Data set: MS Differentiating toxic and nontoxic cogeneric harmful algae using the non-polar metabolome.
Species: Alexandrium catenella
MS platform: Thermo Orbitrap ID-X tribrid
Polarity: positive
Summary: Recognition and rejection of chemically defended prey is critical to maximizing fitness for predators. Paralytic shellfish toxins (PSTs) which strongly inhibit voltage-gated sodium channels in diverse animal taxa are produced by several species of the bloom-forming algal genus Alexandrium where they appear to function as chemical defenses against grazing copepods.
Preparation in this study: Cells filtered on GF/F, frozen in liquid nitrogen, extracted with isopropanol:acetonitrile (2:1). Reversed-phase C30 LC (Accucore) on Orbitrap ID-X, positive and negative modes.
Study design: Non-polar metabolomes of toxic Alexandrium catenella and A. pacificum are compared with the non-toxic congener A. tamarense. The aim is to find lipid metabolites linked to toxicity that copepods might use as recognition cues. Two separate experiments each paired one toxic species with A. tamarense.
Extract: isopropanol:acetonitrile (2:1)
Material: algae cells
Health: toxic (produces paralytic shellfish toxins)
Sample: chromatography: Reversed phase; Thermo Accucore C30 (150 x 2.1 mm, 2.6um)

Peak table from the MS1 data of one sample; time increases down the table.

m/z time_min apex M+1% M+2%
1046.678 2.88 7.0e5 61 47
732.562 2.88 6.4e5 37 -
635.467 2.88 5.8e5 56 -
848.588 2.88 5.4e5 55 -
600.484 2.88 4.4e5 - -
866.672 2.89 3.4e6 63 18
850.560 2.89 2.5e6 55 29
744.541 2.89 1.7e6 62 14
1559.952 2.89 1.5e6 102 75
898.662 2.89 4.9e5 - -
676.491 2.89 4.8e5 - -
736.515 2.89 4.5e5 - -
938.672 2.89 4.4e5 - -
905.574 2.90 1.2e6 67 -
1750.036 2.90 9.0e5 - -
988.599 2.90 5.5e5 67 -
878.635 2.90 5.3e5 37 -
870.609 2.90 4.7e5 - -
953.655 2.90 4.3e5 - -
880.651 2.91 3.5e6 60 14
824.523 2.91 1.4e6 64 14
437.483 2.91 1.3e6 32 -
975.667 2.91 1.1e6 - -
777.571 2.91 8.8e5 31 -
776.233 2.91 7.2e5 211 -
614.443 2.91 5.4e5 31 -
458.420 2.91 4.2e5 - -
830.578 2.92 1.5e6 82 -
1000.599 2.92 1.1e6 57 -
416.373 2.92 8.6e5 - -
612.483 2.92 7.6e5 48 -
640.515 2.92 5.2e5 61 -
791.528 2.92 3.9e5 - -
952.599 2.93 8.2e5 60 -
936.656 2.93 4.9e5 - -
772.573 2.94 1.5e6 55 15
952.687 2.94 1.3e6 69 24
436.342 2.94 1.2e6 - -
810.588 2.94 4.1e5 - -
875.636 2.95 2.5e6 61 15
759.661 2.95 9.3e5 - -
785.448 2.95 5.2e5 - -
932.602 2.95 4.6e5 55 39
413.421 2.96 9.9e5 25 -
896.682 2.96 8.6e5 - -
506.442 2.96 8.0e5 28 -
442.473 2.96 6.2e5 - -
391.366 2.97 1.7e6 29 -
414.442 2.97 9.6e5 28 -
796.615 2.97 6.3e5 43 19
710.578 2.97 5.9e5 50 -
759.743 2.97 5.9e5 62 -
871.620 2.97 1.5e6 66 30
413.266 2.97 5.1e5 - -
370.381 2.97 3.9e5 - -
788.531 2.98 1.4e6 49 13
897.686 2.98 7.1e5 28 -
726.552 2.98 6.4e5 43 -
885.474 2.98 4.1e5 - -
874.641 2.99 7.1e5 - -
852.598 2.99 5.9e5 62 -
1611.983 3.00 3.4e6 107 56
633.452 3.00 2.7e6 25 -
720.541 3.00 2.0e6 43 10
706.719 3.00 1.8e6 39 -
600.484 3.00 1.4e6 38 -
838.527 3.00 1.4e6 29 -
839.542 3.00 1.3e6 - -
1163.881 3.00 1.2e6 89 32
882.610 3.00 8.7e5 70 36
832.620 3.00 8.5e5 25 -
331.227 3.00 7.0e5 - -
732.541 3.00 6.5e5 65 43
833.460 3.00 4.1e5 66 -
858.646 3.00 4.1e5 - -
668.546 3.00 3.9e5 - -
574.468 3.01 4.0e6 31 -
801.553 3.01 3.3e6 58 14
1002.615 3.01 2.5e6 58 22
752.567 3.01 2.2e6 44 10
359.258 3.01 5.5e5 - -
419.316 3.01 5.4e5 40 -
795.505 3.01 4.6e5 66 -
974.648 3.02 3.7e6 66 29
670.526 3.02 1.0e6 41 -
896.625 3.02 8.3e5 - -
508.556 3.02 7.1e5 - -
1751.052 3.02 6.8e5 112 82
829.584 3.02 6.4e5 64 -
878.636 3.02 5.2e5 - -
954.667 3.02 4.4e5 63 -
736.573 3.03 3.3e6 49 13
856.524 3.03 2.3e6 56 17
752.589 3.03 1.1e6 39 -
1550.990 3.03 7.3e5 102 54
662.499 3.03 6.8e5 46 -
915.630 3.03 5.5e5 77 -
879.639 3.03 5.3e5 - -
990.680 3.03 4.5e5 - -
828.599 3.04 3.0e6 55 -
666.552 3.04 1.6e6 40 -
690.531 3.04 5.0e5 - -
746.578 3.04 4.7e5 - -
784.524 3.04 4.4e5 - -
842.593 3.04 4.1e5 - -
656.510 3.05 2.0e6 46 9
882.667 3.05 1.1e6 74 -
324.326 3.05 6.4e5 - -
961.511 3.05 6.1e5 - -
776.568 3.05 4.2e5 - -
864.656 3.05 4.0e5 48 -
684.541 3.06 2.0e6 41 8
740.604 3.06 9.3e5 45 -
880.652 3.06 9.1e5 - -
978.615 3.06 7.6e5 63 -
864.576 3.06 4.9e5 - -
894.173 3.06 4.5e5 - -
879.161 3.06 4.4e5 - -
830.509 3.07 2.3e6 42 12
758.557 3.07 1.8e6 48 -
726.588 3.07 1.1e6 52 -
761.448 3.07 1.0e6 39 -
614.499 3.08 2.1e6 43 -
338.342 3.08 1.3e6 - -
788.531 3.08 1.1e6 68 -
661.465 3.08 8.4e5 - -
856.630 3.08 6.3e5 - -
710.557 3.08 6.0e5 - -
339.345 3.08 5.5e5 - -
798.573 3.08 4.7e5 - -
413.266 3.08 4.2e5 - -
312.326 3.08 4.1e5 - -
1066.652 3.08 3.1e6 69 -
675.677 3.08 7.7e5 - -
868.570 3.08 7.0e5 65 -
824.565 3.08 6.1e5 - -
730.583 3.08 6.1e5 - -
742.583 3.09 1.1e6 74 -
647.429 3.09 6.3e5 - -
881.655 3.09 5.7e5 - -
708.562 3.10 1.1e6 50 -
173.448 3.11 1.6e6 - -
784.572 3.11 9.1e5 65 -
792.898 3.11 8.9e5 - -
1851.141 3.11 5.7e5 - -
760.573 3.12 3.5e6 55 23
1611.059 3.12 2.3e6 133 69
600.483 3.12 1.2e6 - -
742.562 3.12 9.5e5 38 -
780.354 3.12 8.6e5 - -
333.242 3.12 7.5e5 - -
840.547 3.12 6.8e5 - -
887.489 3.12 6.2e5 - -
781.344 3.12 5.8e5 - -
720.518 3.12 4.5e5 - -
196.772 3.12 4.2e5 - -
1439.022 3.13 2.3e6 94 65
1616.015 3.13 1.9e6 121 77
635.467 3.13 1.5e6 34 -
622.525 3.14 3.6e6 35 -
670.468 3.14 1.9e6 32 -
698.499 3.14 8.2e5 - -
860.625 3.14 5.7e5 - -
173.449 3.15 1.2e6 - -
939.675 3.15 8.9e5 - -
798.587 3.15 4.1e5 - -
843.502 3.17 8.8e5 59 -
1028.631 3.17 6.1e5 - -
838.546 3.18 3.2e6 49 -
758.593 3.18 2.6e6 39 14
830.614 3.18 1.7e6 57 -
832.594 3.18 1.4e6 69 -
787.464 3.18 1.2e6 35 -
938.672 3.18 1.1e6 - -
616.515 3.18 9.8e5 33 -
649.458 3.18 9.0e5 - -
605.420 3.18 8.2e5 - -
844.629 3.18 6.9e5 - -
870.588 3.18 6.8e5 - -
587.410 3.18 6.8e5 54 -
1231.815 3.18 5.5e5 78 -
331.227 3.18 5.4e5 - -
928.599 3.18 5.2e5 39 -
888.635 3.19 4.2e6 67 20
812.604 3.19 3.8e6 51 -
436.342 3.19 9.1e5 32 -
383.400 3.19 5.5e5 - -
643.376 3.19 4.7e5 - -
492.405 3.19 3.9e5 - -
795.502 3.20 2.9e6 53 15
664.536 3.20 1.2e6 35 -
818.578 3.20 8.0e5 - -
712.551 3.20 7.1e5 - -
478.389 3.20 6.2e5 39 -
743.471 3.20 4.7e5 - -
670.504 3.20 2.6e6 51 9
814.583 3.20 2.4e6 56 -
642.473 3.20 1.9e6 42 -
738.516 3.20 1.4e6 56 -
760.549 3.20 1.2e6 47 28
1228.866 3.20 8.9e5 58 23
647.428 3.20 8.1e5 57 -
1116.668 3.20 6.8e5 61 42
880.650 3.20 5.0e5 59 -
591.441 3.20 4.2e5 45 -
828.598 3.20 4.1e5 47 -
850.251 3.21 4.3e5 - -
1016.637 3.22 1.8e6 59 21
962.573 3.23 7.0e5 47 -
762.588 3.24 1.2e6 45 -
1766.182 3.24 7.7e5 168 -
842.615 3.24 5.6e5 75 -
879.978 3.24 4.4e5 - -
839.623 3.24 3.9e5 - -
578.499 3.25 3.7e6 34 -
952.687 3.25 1.5e6 63 26
835.568 3.25 5.5e5 - -
728.567 3.26 2.2e6 54 -
936.692 3.26 1.3e6 85 -
377.284 3.26 6.6e5 - -
1667.154 3.27 1.0e6 - -
369.392 3.28 1.9e6 - -
675.524 3.28 6.7e5 - -
1930.923 3.29 1.3e6 - -
766.504 3.29 1.2e6 - -
1566.621 3.29 1.1e6 - -
814.620 3.29 4.8e5 - -
778.714 3.30 1.2e6 - -
741.549 3.30 6.1e5 - -
193.268 3.30 5.3e5 - -
779.729 3.30 5.1e5 - -
767.493 3.30 5.0e5 - -
1425.007 3.31 2.9e6 99 49
1566.119 3.31 2.7e6 108 69
840.562 3.31 1.8e6 67 -
716.567 3.31 1.6e6 36 -
173.449 3.31 1.6e6 - -
674.520 3.31 1.3e6 - -
770.558 3.31 1.2e6 - -
1851.129 3.31 6.5e5 - -
1180.336 3.31 6.3e5 65 -
1784.018 3.31 4.0e5 - -
173.448 3.31 1.8e6 - -
808.524 3.32 4.2e6 52 16
616.515 3.32 4.0e6 43 17
858.540 3.32 1.5e6 - -
740.546 3.32 1.2e6 - -
754.562 3.32 7.4e5 - -
935.680 3.32 4.8e5 - -
698.499 3.33 1.0e6 - -
862.542 3.33 7.5e5 - -
795.056 3.33 6.3e5 - -
738.588 3.33 5.7e5 - -
636.520 3.34 2.2e6 36 -
816.598 3.34 1.7e6 56 -
736.512 3.34 5.0e5 - -
766.584 3.34 4.9e5 - -
602.499 3.35 3.8e6 30 -
640.515 3.35 1.0e6 47 -
405.213 3.35 7.3e5 - -
740.531 3.35 5.8e5 - -
670.504 3.35 5.3e5 - -
712.572 3.35 4.6e5 - -
816.562 3.35 4.1e5 - -
638.463 3.36 8.4e5 67 -
929.663 3.36 4.6e5 - -
834.540 3.36 4.4e5 47 -
957.522 3.36 3.9e5 - -
903.667 3.37 3.9e6 58 16
865.579 3.37 1.3e6 45 -
928.599 3.37 1.1e6 49 -
668.546 3.37 5.8e5 - -
645.470 3.37 4.8e5 - -
814.583 3.38 4.0e5 53 -
874.619 3.39 3.1e6 60 16
799.591 3.39 1.7e6 - -
954.615 3.39 1.5e6 56 19
604.551 3.39 5.1e5 47 -
562.504 3.40 1.1e6 45 -
787.692 3.40 9.0e5 65 -
811.497 3.40 8.8e5 52 -
539.428 3.40 7.9e5 29 -
778.538 3.40 3.9e5 48 -
455.468 3.40 3.9e5 - -
815.805 3.41 3.4e6 56 19
442.473 3.41 2.8e6 30 -
441.453 3.41 2.0e6 37 -
470.504 3.41 2.0e6 37 -
1212.213 3.41 1.5e6 76 37
835.641 3.41 1.2e6 50 -
880.928 3.41 1.2e6 75 31
746.533 3.41 1.1e6 44 38
512.551 3.41 6.1e5 - -
754.583 3.41 5.3e5 49 -
419.397 3.42 3.7e6 33 -
859.539 3.42 1.2e6 45 -
959.570 3.42 4.1e5 52 -
748.572 3.42 1.6e6 52 -
576.483 3.43 4.7e5 38 -
1256.736 3.44 5.4e5 76 24
536.588 3.44 5.2e5 28 -
647.428 3.44 5.2e5 50 -
762.565 3.45 9.0e5 40 32
413.266 3.45 4.2e5 - -
670.504 3.46 1.8e6 46 12
436.342 3.46 9.3e5 28 -
871.533 3.46 7.6e5 64 21
780.620 3.46 6.6e5 42 -
800.567 3.46 4.8e5 123 -
478.389 3.46 4.6e5 35 -
416.373 3.46 4.5e5 - -
492.405 3.46 3.9e5 - -
642.473 3.47 1.8e6 41 9
956.638 3.47 1.5e6 64 22
626.536 3.47 6.4e5 41 -
811.462 3.47 5.7e5 - -
650.536 3.47 5.3e5 52 -
798.588 3.48 4.1e6 49 13
866.578 3.48 3.3e6 57 16
824.604 3.48 2.1e6 48 15
780.599 3.48 1.5e6 43 9
894.609 3.48 7.6e5 46 -
760.573 3.48 6.3e5 55 -
605.478 3.48 5.3e5 50 -
686.557 3.48 3.9e5 67 -
938.672 3.49 3.8e6 64 21
724.572 3.49 3.0e6 51 13
789.479 3.49 2.2e6 48 6
812.556 3.49 1.4e6 42 -
626.478 3.49 1.2e6 32 -
943.662 3.49 1.0e6 50 -
844.630 3.49 6.2e5 51 -
854.602 3.49 4.4e5 49 -
837.584 3.49 4.4e5 55 -
598.504 3.49 4.3e5 38 -
678.509 3.50 1.8e6 41 13
1551.014 3.50 1.4e6 98 43
1685.099 3.50 1.1e6 109 60
1568.041 3.50 1.1e6 90 42
1585.569 3.50 7.2e5 90 26
1636.587 3.50 6.4e5 41 -
889.511 3.50 6.1e5 42 -
624.462 3.50 5.2e5 - -
858.646 3.50 5.2e5 - -
1668.072 3.50 5.0e5 114 64
392.288 3.50 4.1e5 - -
1585.068 3.51 2.2e6 105 55
787.523 3.51 1.5e6 22 8
690.531 3.51 1.5e6 49 -
718.562 3.51 7.6e5 55 -
1635.083 3.51 5.6e5 125 83
996.656 3.51 4.5e5 51 -
788.526 3.51 4.1e5 30 -
698.557 3.52 1.6e6 51 10
924.683 3.52 1.4e6 25 -
879.594 3.52 4.0e5 65 -
752.568 3.53 1.9e6 50 18
794.578 3.53 1.3e6 43 -
716.546 3.53 9.9e5 47 -
710.557 3.53 9.8e5 39 -
1210.813 3.53 6.4e5 108 34
894.667 3.53 5.8e5 77 29
887.554 3.53 4.6e5 - -
792.562 3.54 5.3e5 47 -
744.578 3.54 5.0e5 - -
930.615 3.54 1.3e6 54 -
874.620 3.54 6.6e5 69 -
771.502 3.54 4.2e5 50 -
970.654 3.54 4.0e5 - -
810.541 3.56 4.1e6 46 25
808.050 3.57 1.3e6 - -
821.270 3.57 1.0e6 - -
793.558 3.57 8.7e5 59 -
809.038 3.57 6.9e5 - -
423.431 3.57 6.8e5 - -
822.285 3.57 5.4e5 - -
920.661 3.58 4.0e6 71 -
1099.639 3.58 2.6e6 46 23
807.574 3.58 2.4e6 61 18
770.593 3.58 1.1e6 - -
771.597 3.58 9.6e5 - -
1851.153 3.58 4.3e5 - -
639.495 3.59 3.6e6 35 -
656.521 3.59 1.6e6 49 -
812.604 3.59 1.2e6 62 -
956.630 3.59 1.2e6 - -
1674.237 3.59 9.4e5 114 -
762.528 3.59 7.7e5 - -
203.780 3.59 4.7e5 - -
490.447 3.60 3.0e6 25 -
173.449 3.60 1.7e6 - -
627.481 3.60 5.5e5 - -
867.594 3.61 1.8e6 52 -
883.533 3.61 8.7e5 - -
173.448 3.62 1.4e6 - -
905.515 3.62 8.0e5 68 -
798.567 3.62 7.6e5 - -
626.478 3.62 7.1e5 - -
747.502 3.63 2.0e6 47 -
531.408 3.64 3.5e6 38 8
